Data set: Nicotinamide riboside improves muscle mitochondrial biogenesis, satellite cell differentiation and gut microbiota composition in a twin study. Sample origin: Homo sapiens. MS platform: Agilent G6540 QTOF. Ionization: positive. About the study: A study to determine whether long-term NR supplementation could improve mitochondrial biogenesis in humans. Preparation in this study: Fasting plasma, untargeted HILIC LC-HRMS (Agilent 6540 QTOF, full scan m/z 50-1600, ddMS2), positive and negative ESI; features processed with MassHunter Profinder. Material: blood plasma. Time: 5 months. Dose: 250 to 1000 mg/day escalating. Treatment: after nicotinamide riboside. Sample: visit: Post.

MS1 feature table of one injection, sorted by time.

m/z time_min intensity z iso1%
195.185 9.17 5.1e2 - -
483.407 9.17 3.8e2 - -
123.084 9.18 7.6e2 - -
255.943 9.18 5.9e2 - -
364.340 9.19 6.3e2 - -
199.129 9.19 6.2e2 - -
924.021 9.19 4.5e2 - -
111.055 9.19 4.1e2 - -
103.049 9.20 3.7e2 - -
165.112 9.22 5.3e2 - -
90.935 9.22 4.4e2 - -
340.348 9.22 3.8e2 - -
279.158 9.23 6.5e2 - -
122.056 9.23 6.0e2 - -
193.973 9.23 5.8e2 - -
227.172 9.23 5.0e2 - -
428.335 9.24 5.4e2 - -
125.069 9.24 4.3e2 - -
229.198 9.25 8.2e2 - -
780.636 9.25 5.9e2 - -
395.356 9.25 4.3e2 - -
251.183 9.25 3.8e2 - -
211.003 9.26 4.5e2 - -
162.126 9.26 3.9e2 - -
203.064 9.27 4.8e2 - -
679.514 9.27 4.2e2 - -
271.918 9.29 4.8e2 - -
538.537 9.29 4.3e2 - -
139.050 9.31 3.9e2 - -
437.346 9.32 9.4e2 - -
239.147 9.32 5.1e2 - -
316.320 9.34 5.4e2 - -
97.969 9.34 4.4e2 - -
422.327 9.35 4.0e2 - -
122.054 9.36 9.3e2 - -
340.349 9.36 3.7e2 - -
570.453 9.37 6.4e2 - -
279.160 9.37 6.3e2 - -
322.284 9.38 5.5e2 - -
211.088 9.38 4.4e2 - -
